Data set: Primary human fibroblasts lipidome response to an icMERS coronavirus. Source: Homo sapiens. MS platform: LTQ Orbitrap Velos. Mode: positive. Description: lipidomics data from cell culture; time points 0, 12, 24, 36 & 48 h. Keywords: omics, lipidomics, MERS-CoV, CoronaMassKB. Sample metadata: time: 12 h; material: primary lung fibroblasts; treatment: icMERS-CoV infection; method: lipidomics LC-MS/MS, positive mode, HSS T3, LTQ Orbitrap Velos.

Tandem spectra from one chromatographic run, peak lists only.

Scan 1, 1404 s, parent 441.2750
423.4552,1000; 381.3346,439; 241.2221,429; 424.4135,278; 385.3473,228; 387.3235,211; 255.2177,207; 409.4071,201; 357.2562,197; 323.3327,172; 383.3123,137; 296.3386,127; 315.2383,119; 335.2272,118; 203.0817,115; 399.3296,112; 285.1189,111; 369.3040,110; 155.0465,106; 395.2975,93; 159.1142,90; 378.2782,88

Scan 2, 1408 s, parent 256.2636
238.2814,1000; 239.2506,452; 203.1600,319; 210.0691,266; 221.2739,257; 214.1504,237; 195.9679,200; 74.1090,184; 211.1837,142; 158.1236,142; 97.1216,122; 154.0845,117; 172.2038,97; 220.1970,96; 102.0522,90; 224.2142,74; 80.9129,74; 196.9583,69; 224.8273,56; 170.1646,46; 200.0426,46; 162.0948,44

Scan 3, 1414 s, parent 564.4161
480.5083,1000; 508.4529,551; 547.4418,365; 546.6060,201; 481.5591,125; 506.5928,57; 505.4662,48; 504.5745,44

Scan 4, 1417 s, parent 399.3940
199.0733,1000; 310.2822,803; 296.2951,451; 143.0111,260; 381.3125,198; 299.1643,191; 309.2820,189; 123.1175,172; 111.0440,168; 128.9538,141; 362.0507,139; 125.1088,133

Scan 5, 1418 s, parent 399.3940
354.3619,1000; 299.2314,838; 381.3390,351; 382.3520,86; 310.3273,82; 255.2111,81; 199.0269,76; 353.4006,68; 336.3640,61; 343.2926,51; 371.4265,47; 219.1543,44; 355.4315,44

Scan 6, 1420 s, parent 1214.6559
1103.7982,1000; 987.6580,484; 703.3535,475; 819.6397,308; 711.8212,201; 1085.3586,155; 535.6605,121; 1137.6095,120; 1104.9409,117; 321.3438,106; 1140.9437,73; 1156.8008,59

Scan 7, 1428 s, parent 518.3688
241.2512,1000; 441.4129,342; 501.3564,312; 301.1890,145; 114.9881,63

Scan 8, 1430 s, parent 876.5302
659.4369,1000; 613.4971,923; 473.3072,702; 427.3431,638; 241.1325,557; 799.5886,515; 287.1654,307; 741.5215,120; 859.6448,74; 601.5499,69; 841.7015,55

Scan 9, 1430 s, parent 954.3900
383.1126,1000; 149.0233,764; 235.0965,717; 469.1852,438; 937.3609,412; 401.1233,374; 199.0756,323; 217.0862,252; 851.2899,239; 617.2025,197; 303.1582,117; 703.2724,94; 433.1641,71; 537.2474,45

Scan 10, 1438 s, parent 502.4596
502.4590,1000; 140.1434,214; 390.3340,185; 363.3232,144; 389.3386,58; 251.1978,27; 277.2135,12

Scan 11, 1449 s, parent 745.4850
686.7943,1000; 727.7595,761; 685.7766,745; 728.6990,724; 489.3047,609; 650.4895,595; 407.8512,568; 591.7597,503; 682.4216,493; 660.3146,483; 616.9613,424; 545.5903,381; 546.4848,379; 353.3625,370; 565.6021,365; 684.2951,344; 726.8108,313; 502.3550,308; 547.7430,298; 669.2838,296; 535.5364,291; 466.3282,284

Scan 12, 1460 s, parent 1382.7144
987.5842,1000; 1271.7939,688; 703.4774,611; 419.3477,173; 1137.5769,107; 853.6383,85; 893.5463,73; 1365.6718,58; 1270.7681,55; 1364.8944,47; 569.5309,45; 609.3932,45; 759.6223,42

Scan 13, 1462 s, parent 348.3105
151.0973,1000; 152.0437,737; 286.2957,494; 133.0046,437; 331.3700,309; 89.0630,297; 235.0081,167; 340.3045,115; 147.0919,105; 303.3583,104; 142.1022,102; 89.9891,97; 134.0244,82; 181.0107,71; 87.0288,51; 313.3052,48; 111.0880,48; 194.0432,47; 267.2607,45; 237.2833,44; 306.2277,42

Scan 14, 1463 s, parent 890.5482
673.4063,1000; 627.4625,871; 487.2631,689; 813.5555,548; 241.1534,523; 427.3126,462; 441.3719,324; 613.5149,302; 301.1254,270; 755.6052,153; 287.1148,143; 615.3565,136

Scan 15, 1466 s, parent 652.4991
635.6356,1000; 309.3546,618; 634.9929,114

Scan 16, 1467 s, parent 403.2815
385.3421,1000; 329.3154,728; 284.2769,459; 283.3276,448; 361.2655,321; 328.6724,312; 273.1570,250; 362.3872,215; 347.2680,207; 386.3013,198; 249.2452,148; 241.1915,135; 343.2842,135; 345.2242,131; 167.1673,122; 197.2350,114; 177.1766,111; 191.1176,101; 367.3361,91; 217.1349,88; 97.1347,88; 165.2107,80

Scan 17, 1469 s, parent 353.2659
335.2906,1000; 151.1423,415; 193.2191,374; 336.3076,323; 123.0553,295; 109.0808,260; 111.0829,197; 207.1414,179; 165.0785,171; 297.1429,169; 191.2240,159; 247.2121,153; 237.0659,124; 137.0563,123; 94.9750,123; 81.0250,105; 97.1032,90; 323.1502,86; 219.1938,84; 293.2867,78; 179.1485,78; 125.1348,73

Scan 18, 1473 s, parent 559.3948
541.5685,1000; 542.5555,290; 412.4040,270; 514.4609,157; 503.5023,116; 411.5015,92; 501.4668,86; 517.6664,81; 515.5593,80; 124.0944,76; 251.3127,64; 495.7684,61; 519.0880,61; 464.1978,61; 389.4400,60; 529.4467,58; 300.1737,57; 550.5046,55; 401.2953,50; 483.5101,49; 444.2625,48; 522.9847,44

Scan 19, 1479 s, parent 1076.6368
859.5594,1000; 673.5114,914; 813.7045,851; 999.8417,584; 627.5803,534; 427.4267,515; 487.4152,380; 613.5764,376; 241.2118,297; 941.7197,264; 801.5693,243; 441.3490,213; 799.6396,182; 473.4023,177; 301.2101,145; 287.1507,138; 615.5381,65; 373.3064,60; 573.4694,56; 755.7283,51; 741.6826,51

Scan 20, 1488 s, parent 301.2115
283.3127,1000; 240.2775,380; 255.2124,248; 203.1860,221; 284.3034,206; 191.2196,199; 241.2856,191; 126.0270,190; 217.2375,177; 257.2989,173; 173.1782,165; 290.1073,164; 215.0101,144; 272.1855,128; 163.0110,113; 153.0346,101; 145.1663,99; 179.2297,99; 198.0895,98; 96.9226,96; 137.1171,95; 119.1053,94

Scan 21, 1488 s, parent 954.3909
401.1227,1000; 149.0233,691; 235.0964,625; 937.3630,576; 199.0755,440; 383.1122,380; 851.2904,292; 217.0854,241; 617.2001,218; 469.1854,214; 703.2722,90; 433.1688,59; 303.1605,58

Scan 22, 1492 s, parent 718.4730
441.3348,1000; 641.4649,761; 501.3112,732; 241.1383,628; 315.1458,421; 701.6608,65

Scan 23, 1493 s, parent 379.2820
361.3335,1000; 334.3144,797; 319.2548,473; 362.2455,271; 250.1407,186; 337.2849,184; 323.3157,125; 336.1511,96; 321.2592,88; 275.1687,84; 343.4245,77; 333.1773,74; 252.9879,60; 317.2653,52; 295.2822,50; 279.3274,50; 217.1371,47; 239.0989,47; 351.3692,46

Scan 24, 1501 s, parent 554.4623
133.0860,1000; 177.1124,317; 327.2010,177; 311.2938,65; 537.4310,53; 299.2924,52; 230.8928,46; 255.2660,46; 289.8694,45; 540.3159,45; 461.2827,43; 292.0385,43; 117.0699,42; 117.0903,41

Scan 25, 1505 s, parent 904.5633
687.4226,1000; 827.6063,930; 627.4870,821; 501.3525,810; 441.3137,691; 641.5782,633; 241.1342,632; 427.3492,328; 301.1302,316; 315.1517,178; 629.2389,129; 755.6115,77; 769.4825,74; 886.9490,44; 255.1572,44

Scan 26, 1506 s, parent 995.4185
910.7977,1000; 776.0107,427; 717.5225,389; 716.6828,323; 766.5471,304; 851.9860,271; 973.5168,240; 731.6418,239; 639.6185,218; 838.6144,205; 751.6929,189; 757.2548,189; 977.7676,178; 657.6744,122; 948.8248,122; 637.6784,95; 659.3879,93; 819.5697,78; 938.2499,77; 574.4363,46

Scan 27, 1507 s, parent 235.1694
217.1219,1000; 118.0786,932; 137.1060,285; 189.1428,232; 217.8577,128; 193.1271,96; 123.1598,85; 161.0597,84; 218.7953,83; 121.1453,60; 178.2031,54; 150.9918,46; 180.0977,43; 173.0374,42

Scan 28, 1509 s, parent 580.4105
496.4133,1000; 301.2057,771; 302.2230,222; 524.4784,218; 571.6445,58; 562.6907,51; 497.3842,49

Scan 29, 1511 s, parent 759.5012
503.2714,1000; 741.7304,708; 184.0885,641; 605.5840,397; 700.7056,376; 429.1580,365; 281.0109,344; 623.9106,342; 430.2529,332; 696.6575,293; 300.9614,293; 282.0736,269; 742.5993,265; 318.2620,244; 373.4399,236; 665.9526,229; 353.1998,228; 504.2070,222; 716.3828,207; 387.2261,206; 701.3951,200; 635.4386,196

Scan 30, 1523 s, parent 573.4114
556.4265,1000; 555.5959,951; 426.3666,715; 487.4008,456; 515.3143,433; 299.3021,358; 516.1410,316; 514.4860,283; 367.3255,279; 372.4301,262; 554.6415,250; 207.0053,242; 528.4223,220; 274.8311,219; 294.0865,216; 435.4546,208; 328.3402,202; 513.2083,200; 489.4831,198; 510.5749,195; 397.3954,193; 564.5930,176

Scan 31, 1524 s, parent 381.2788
381.2757,1000; 151.1118,999; 257.1538,469; 123.1168,464; 363.3249,335; 137.1326,243; 363.2670,235; 335.3307,199; 109.1012,173; 133.1010,134; 243.1738,134; 271.1702,119; 245.1535,107; 323.2372,96; 137.0565,88; 321.2065,86; 95.0851,81; 271.2063,73; 231.1747,73; 321.1576,69; 195.1378,58; 325.2151,57

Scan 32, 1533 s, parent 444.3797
427.3393,1000; 426.4249,940; 241.1799,721; 325.4000,406; 428.9695,345; 381.2471,140; 398.3907,103; 324.3675,98; 360.3260,92; 310.3756,78; 311.2751,70; 195.1140,64; 248.0900,63; 348.3672,62; 384.4164,61; 401.3773,53; 432.1950,51; 359.0870,49; 385.0853,47; 412.7063,47; 339.3950,46; 224.2471,46

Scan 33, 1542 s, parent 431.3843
244.1219,1000; 173.1025,368; 228.2107,233; 209.1497,177; 163.0787,120; 226.1713,113; 191.1228,90; 198.1446,71; 149.1063,61; 272.1833,59; 131.0627,58; 95.1339,50; 181.1340,47; 227.1701,44; 107.0475,42; 386.1698,40

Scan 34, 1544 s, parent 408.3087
267.1760,1000; 266.1727,935; 250.1783,554; 248.1622,463; 249.1657,427; 408.3044,249; 390.2971,167; 268.1782,134; 150.0895,88; 206.1518,69; 178.1203,67; 164.1054,66; 221.1756,55

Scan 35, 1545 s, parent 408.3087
250.1795,1000; 221.1572,839; 266.1847,693; 362.3762,653; 249.1864,333; 222.1604,199; 220.1815,159; 363.3143,87; 248.2096,83; 267.1781,58; 294.2394,49

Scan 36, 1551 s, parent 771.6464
712.8513,1000; 732.0540,698; 715.3201,571; 740.6846,555; 673.6467,542; 713.7562,537; 336.3124,520; 754.6696,487; 655.4957,419; 658.6892,325; 771.6382,318; 184.2281,311; 674.7721,299; 692.6774,295; 683.7133,287; 656.7768,275; 476.7081,259; 613.8356,242; 687.5261,240; 515.4116,231; 221.0610,216; 385.4431,213

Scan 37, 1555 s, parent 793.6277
408.4401,1000; 608.6770,755; 775.7285,744; 735.5834,271; 406.2721,146; 362.2988,144; 709.3976,144; 707.4603,128; 758.7117,126; 607.5132,123; 776.6814,105; 681.0889,101; 574.6682,94; 734.7034,94; 633.9023,89; 549.5079,89; 266.2993,72; 591.2032,66; 579.9156,61; 733.7598,59; 635.6113,57; 323.1068,54

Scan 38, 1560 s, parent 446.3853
430.2370,1000; 429.4505,467; 431.2644,165; 244.2127,85; 341.2125,82; 383.4412,75; 148.9405,74; 400.3653,63; 401.3156,62; 411.4349,60; 390.3429,53; 368.2239,53; 315.2189,48; 347.3489,46; 437.7849,45; 320.3005,45; 341.9895,44

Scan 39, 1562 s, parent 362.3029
344.3345,1000; 345.2595,588; 354.7597,538; 316.3490,490; 250.1660,357; 307.1895,338; 326.3059,245; 306.2800,243; 319.3098,235; 303.1791,228; 277.1869,225; 331.8573,224; 122.1022,197; 121.0037,196; 329.3462,191; 180.0916,176; 236.1986,146; 178.9610,138; 302.2652,135; 234.2401,127; 183.1453,120; 317.2803,98

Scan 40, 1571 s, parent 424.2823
407.3659,1000; 406.4055,553; 237.1536,321; 266.2910,104; 364.4231,68; 294.2944,60; 368.3853,56; 377.4294,53; 313.3836,51; 310.1601,50; 379.3284,50; 261.2279,48; 318.2704,45; 388.4540,45

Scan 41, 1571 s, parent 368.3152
340.3573,1000; 326.3419,140; 106.0863,94; 350.3100,89

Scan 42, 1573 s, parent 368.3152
351.3641,1000; 326.3752,812; 228.1863,763; 341.3161,504; 336.3968,481; 333.3268,478; 193.0950,314; 265.1730,290; 270.2203,269; 327.2033,266; 310.1265,250; 282.9368,210; 338.7607,176; 106.1369,155; 199.0744,150; 142.1155,140; 292.3084,130; 250.2396,112; 294.2452,106; 305.2899,105; 325.2481,101; 135.0392,93

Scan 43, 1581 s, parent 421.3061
376.2591,1000; 193.0834,260; 358.3081,195; 403.3655,124; 123.1163,88; 325.8924,70; 220.0023,68; 390.1750,66

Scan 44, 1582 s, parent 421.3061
403.3707,1000; 358.3705,777; 376.3018,535; 404.3911,117; 361.3218,100; 363.4027,59; 347.2711,56; 337.3610,48; 137.1536,46; 193.0350,42

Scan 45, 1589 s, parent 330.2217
270.2826,1000; 312.2235,414; 254.0202,131; 313.2839,94; 130.0630,92; 285.1295,67; 74.0722,52; 246.2457,48; 245.0397,47; 325.1830,45; 311.3448,43

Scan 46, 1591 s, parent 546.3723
529.1777,1000; 487.3070,673; 383.4657,152; 538.2519,129; 483.4475,82; 510.7045,82; 486.2956,78; 286.2612,62; 278.2025,55; 471.1543,55; 508.4352,54; 489.3755,53; 450.0761,53; 474.4290,51; 230.2069,49; 459.4182,48; 541.1149,43; 472.2485,41

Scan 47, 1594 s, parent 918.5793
701.4407,1000; 255.2224,745; 501.3544,741; 455.3640,687; 841.6357,564; 641.5203,501; 655.4745,429; 301.1346,336; 441.3468,302; 315.1461,123; 769.6577,63; 201.1297,47; 629.5726,44; 783.6813,43; 387.2537,41

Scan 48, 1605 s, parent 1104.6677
887.5775,1000; 687.4526,643; 841.6849,459; 641.5569,456; 255.1639,392; 1027.7477,374; 501.3650,341; 827.5176,327; 455.4299,306; 487.3940,232; 441.3418,206; 301.1983,170; 655.4899,157; 969.7955,103; 815.4825,102; 627.5395,98; 1027.1136,72; 315.3091,68; 1087.6217,59; 773.5473,55; 955.6953,49; 287.2141,48

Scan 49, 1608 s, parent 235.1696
118.0837,1000; 217.2245,678; 157.0662,207; 165.1553,206; 95.1152,175; 199.1261,103; 135.0268,100; 179.1393,100; 189.1876,94; 158.9832,89; 177.1948,73; 123.0678,63; 193.0273,60; 104.9850,54; 113.0549,49; 161.1894,41

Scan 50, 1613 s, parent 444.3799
427.4358,1000; 426.4191,947; 429.3092,595; 428.3139,526; 188.0848,451; 318.3015,437; 381.3203,351; 223.2174,254; 409.2888,239; 403.4237,211; 387.1780,179; 188.8787,152; 341.1281,131; 384.4216,121; 226.2878,118; 274.3333,109; 388.3491,108; 399.4025,108; 357.0995,106; 383.7060,95; 363.3058,91; 359.2941,90

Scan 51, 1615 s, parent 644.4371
427.2598,1000; 241.1241,849; 255.2306,118; 627.5328,108; 373.2283,63; 573.3789,54; 441.4083,40; 555.4772,40

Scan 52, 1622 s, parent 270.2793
228.2003,1000; 252.2984,896; 253.2629,740; 186.1765,216; 132.9119,115; 182.0947,106; 210.1823,100; 211.2011,99; 261.8300,93; 235.2220,69; 183.0694,67; 127.0878,64; 207.1599,52; 122.9905,49; 113.1226,45

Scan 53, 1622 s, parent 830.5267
241.2162,1000; 187.0966,405; 427.3050,392; 241.1436,380; 373.1854,216; 227.1279,194; 169.0860,184; 111.0439,143; 427.2328,115; 255.2321,99; 129.0551,47

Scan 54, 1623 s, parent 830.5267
613.5017,1000; 427.3812,514; 241.1753,430; 559.3906,236; 373.2035,101; 741.6189,96; 501.4154,78; 255.2097,71; 627.5840,70; 441.5094,47; 413.3196,41; 555.5142,40

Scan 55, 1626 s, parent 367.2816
349.4233,1000; 309.1495,384; 340.1470,233; 165.1666,108; 307.3129,107; 207.2407,103; 123.1284,97; 325.3972,90; 137.1246,83; 233.2680,72; 125.0792,67; 301.3750,64; 311.3241,63; 251.2061,57; 153.2028,56; 293.3260,55; 141.0385,53; 99.0847,53; 109.0891,49; 308.3440,47; 279.3085,46; 321.3187,46

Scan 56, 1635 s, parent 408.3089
250.1761,1000; 221.1389,970; 266.1380,758; 362.3631,742; 249.1940,395; 220.1325,393; 363.2850,314; 222.2111,277; 294.2286,236; 391.3952,195; 390.4467,185; 334.3411,118; 135.9512,113; 273.2981,104; 295.2022,46

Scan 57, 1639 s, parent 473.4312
417.3248,1000; 455.3730,750; 456.2598,480; 244.1385,414; 454.4755,170; 228.2817,153; 167.1488,148; 415.2249,139; 428.4378,138; 429.4912,128; 287.2379,125; 128.9586,124; 413.3168,110; 243.0537,106; 347.2710,104; 161.1644,96; 221.2830,84; 192.0870,76; 227.1711,76; 340.2634,72; 369.2166,69; 290.1463,67

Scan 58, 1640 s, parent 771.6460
173.0674,1000; 228.2091,996; 712.7524,883; 673.7438,868; 244.1717,516; 753.7134,470; 739.6722,393; 184.1239,291; 487.4937,258; 459.4973,227; 646.9382,213; 593.5886,212; 193.1340,209; 718.6127,208; 243.1774,179; 511.5300,175; 465.3635,156; 181.1527,150; 736.6823,148; 467.4946,146; 754.5854,139; 227.2202,137

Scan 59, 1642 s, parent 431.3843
245.1429,1000; 244.0918,947; 228.1249,677; 229.1376,645; 173.0456,255; 174.0165,244; 227.1143,204; 163.1212,165; 209.0986,161; 210.1882,156; 164.0558,142; 199.1147,137; 198.0879,133; 182.1007,119; 312.2608,109; 181.0746,108; 192.1093,89; 193.1160,89; 415.2764,84; 194.0803,81; 175.0746,80; 176.1151,76

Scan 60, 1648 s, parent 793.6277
408.3902,1000; 608.7232,312; 735.7317,211; 266.2792,197; 221.2060,152; 717.5693,143; 775.6550,131; 184.1799,91; 250.2253,83; 222.1848,79; 220.1773,79; 295.1693,64; 414.7655,52; 596.1414,50; 407.1976,50; 354.3649,49; 673.6040,47; 606.7214,46; 526.4124,44; 575.3468,43; 750.4431,41

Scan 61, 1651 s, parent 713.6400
655.4634,1000; 632.4379,891; 601.8036,837; 696.1259,724; 677.8170,708; 175.1944,645; 653.5163,638; 531.4554,598; 676.5262,583; 697.5837,574; 631.3511,542; 615.7010,540; 654.5862,451; 371.2667,445; 666.7079,375; 483.3535,365; 329.2542,365; 457.3401,363; 326.1095,317; 395.4319,317; 399.3958,300; 209.7699,286

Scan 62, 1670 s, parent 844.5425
627.4813,1000; 441.3635,488; 241.2367,438; 427.3535,228; 255.1362,135; 573.4274,120; 387.3110,64; 755.6809,62; 659.8331,61

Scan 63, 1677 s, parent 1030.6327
813.5480,1000; 627.4845,386; 241.1195,260; 441.3464,238; 427.3184,223; 613.4491,197; 759.4359,143; 701.3917,127; 573.4199,118; 941.5903,90; 387.2853,58; 755.5345,44; 373.1929,41
